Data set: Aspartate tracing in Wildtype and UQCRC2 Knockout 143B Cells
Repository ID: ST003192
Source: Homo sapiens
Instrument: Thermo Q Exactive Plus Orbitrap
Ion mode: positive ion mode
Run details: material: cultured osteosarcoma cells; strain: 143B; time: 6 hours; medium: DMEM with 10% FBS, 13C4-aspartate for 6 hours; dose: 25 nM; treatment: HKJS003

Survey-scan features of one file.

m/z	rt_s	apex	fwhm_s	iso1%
88.076	6	4.9e6	9	-
144.982	7	2.7e6	6	5
74.097	9	1.8e7	16	-
74.097	18	1.4e7	9	-
171.113	18	1.5e6	26	-
74.097	23	1.3e7	6	-
74.097	26	1.4e7	28	-
155.154	31	4.2e6	22	-
111.092	31	9.8e5	50	-
213.138	31	4.3e5	9	13
102.128	32	5.6e5	51	-
171.113	41	1.5e6	15	-
114.091	45	6.1e5	25	-
171.113	48	1.4e6	15	-
133.076	48	3.9e5	9	-
88.076	50	5.9e6	7	-
171.149	57	7.2e6	15	-
155.154	57	3.6e6	34	-
144.982	57	2.9e6	9	5
157.079	57	5.8e5	12	-
74.097	60	9.1e6	7	-
171.113	61	1.4e6	10	-
88.076	73	6.5e6	6	-
74.097	77	8.9e6	19	-
88.076	77	6.2e6	25	-
171.113	77	1.4e6	57	-
171.149	79	7.3e6	38	-
130.159	82	9.1e6	67	9
577.518	83	2.9e5	7	47
532.354	85	6.3e5	9	35
627.534	85	5.7e5	9	47
904.589	85	4.6e5	9	53
538.519	85	3.9e5	9	36
520.508	85	3.1e5	7	-
625.518	85	2.9e5	7	44
391.284	86	1.1e6	9	24
436.341	86	1.1e6	9	29
431.384	86	6.6e5	10	27
663.453	86	4.6e5	9	63
708.510	86	4.1e5	10	45
226.180	86	2.9e5	10	-
830.568	88	7.6e5	10	48
856.583	88	6.3e5	10	50
854.568	88	5.4e5	10	50
766.536	88	5.0e5	12	49
300.198	88	4.4e5	9	30
750.542	88	3.6e5	14	58
804.552	88	3.3e5	10	47
792.552	88	3.2e5	13	51
748.526	88	2.8e5	12	54
808.583	89	4.7e6	13	49
782.568	89	4.1e6	13	49
806.568	89	2.9e6	13	54
832.583	89	1.9e6	13	56
780.553	89	9.8e5	12	55
768.552	89	9.4e5	16	44
756.553	89	8.3e5	14	51
730.537	89	8.0e5	12	47
704.523	89	5.5e5	12	39
724.527	89	4.3e5	13	45
794.567	89	3.9e5	12	40
858.598	89	3.4e5	12	53
758.568	90	5.8e6	16	49
784.583	90	3.8e6	16	50
834.598	90	1.7e6	14	51
792.588	90	1.1e6	14	51
84.509	90	8.7e5	9	-
766.573	90	7.1e5	14	53
744.552	90	5.4e5	17	49
718.537	90	4.6e5	16	50
752.557	90	3.9e5	16	46
81.394	90	3.3e5	13	-
701.557	90	3.0e5	17	40
84.285	90	2.9e5	13	-
732.553	92	6.6e6	16	45
810.599	92	3.5e6	17	46
706.537	92	2.8e6	17	43
768.588	92	2.1e6	17	48
794.603	92	1.5e6	19	49
376.259	92	8.2e5	23	-
393.285	92	8.0e5	22	26
720.552	92	4.7e5	20	45
818.603	92	3.0e5	14	53
746.568	93	1.6e6	19	46
836.614	93	1.2e6	17	48
718.573	93	1.1e6	22	47
184.073	93	9.9e5	25	5
421.317	93	3.5e5	23	27
796.582	93	2.9e5	16	48
449.348	93	2.9e5	23	-
786.599	95	8.0e6	19	47
703.574	95	3.2e6	22	43
772.583	95	8.0e5	17	46
692.558	95	5.5e5	19	40
87.399	95	3.9e5	16	-
760.584	96	2.0e7	20	44
734.568	96	3.9e6	22	44
796.619	96	1.1e6	22	49
84.509	96	1.0e6	14	-
744.589	96	1.0e6	20	51
812.612	96	1.0e6	20	38
774.598	96	7.1e5	23	-
820.619	96	4.5e5	19	-
84.620	96	4.5e5	20	-
293.190	98	5.0e5	22	44
822.634	98	3.5e5	22	59
133.076	98	2.9e5	10	-
304.175	98	2.8e5	19	-
74.097	99	7.4e6	14	-
788.613	101	2.3e6	27	45
720.588	101	1.0e6	26	44
416.227	101	2.8e5	14	-
746.604	102	2.8e6	26	47
316.211	102	7.0e5	17	20
772.619	102	5.3e5	26	-
814.629	102	3.9e5	26	57
775.602	102	3.3e5	26	26
113.060	103	7.8e5	22	-
155.047	105	2.6e6	7	5
496.339	105	3.0e5	29	28
183.078	108	1.1e7	13	6
88.076	108	5.7e6	14	-
98.984	108	5.3e6	13	-
155.154	108	3.1e6	19	-
158.154	108	1.4e6	14	11
127.015	108	1.2e6	13	-
300.216	108	3.0e5	13	-
144.982	109	4.1e6	6	-
146.980	109	1.8e6	6	-
157.079	109	5.3e5	10	-
140.011	109	5.1e5	13	-
185.110	109	4.1e5	10	-
74.097	111	7.1e6	58	-
331.204	111	2.9e6	13	19
172.169	111	2.8e5	20	-
228.195	112	1.1e6	23	16
813.682	112	6.5e5	39	-
317.189	114	4.2e5	10	24
123.080	114	3.1e5	25	-
380.163	115	5.4e6	10	20
160.042	115	3.4e6	10	6
335.105	115	2.0e6	10	16
176.070	115	1.8e6	10	11
114.037	115	3.9e5	10	-
432.279	117	3.7e5	15	21
814.686	117	3.2e5	41	45
352.232	117	2.9e5	13	21
287.080	118	3.1e5	10	-
360.201	118	3.1e5	12	-
215.154	119	7.5e6	9	16
155.154	119	6.3e6	6	9
86.097	119	1.6e6	6	4
243.185	119	1.6e6	9	-
183.185	119	1.2e6	7	13
279.093	119	8.3e5	19	-
229.169	119	6.1e5	9	-
185.110	119	5.5e5	7	-
388.253	119	5.1e5	12	20
169.133	119	4.0e5	17	-
213.138	119	3.5e5	9	-
88.076	121	5.8e6	16	-
226.180	121	2.8e6	9	14
244.190	121	1.2e6	9	13
289.248	121	3.2e5	9	-
198.185	121	2.8e5	12	-
309.126	121	2.8e5	9	-
344.227	124	4.5e5	12	18
283.175	128	4.6e5	10	-
300.201	128	2.7e5	10	-
302.196	130	3.8e6	7	16
171.149	131	7.2e6	22	-
239.148	131	1.6e6	7	11
239.139	133	5.9e5	12	17
402.211	133	3.7e5	4	-
171.113	134	1.8e6	35	-
114.091	138	1.8e6	19	8
144.982	140	6.4e6	6	4
103.956	140	3.7e5	9	-
88.076	144	6.6e6	10	-
83.061	144	4.1e6	7	-
171.149	149	7.6e6	16	-
88.076	149	6.6e6	16	-
83.061	149	4.5e6	10	5
171.149	156	7.3e6	6	-
79.022	165	1.6e6	4	-
206.138	165	3.5e5	23	11
298.096	166	1.1e6	25	12
88.076	173	6.5e6	32	-
202.180	173	5.0e6	23	12
79.022	175	5.3e7	6	2
171.113	175	1.4e6	10	-
80.021	175	5.2e5	7	-
229.169	175	3.0e5	9	21
171.149	176	7.6e6	23	-
79.022	178	6.6e7	4	2
88.076	179	6.5e6	12	-
79.022	181	8.4e7	7	2
80.021	181	7.5e5	6	-
79.022	184	8.6e7	12	2
123.055	184	3.8e6	90	-
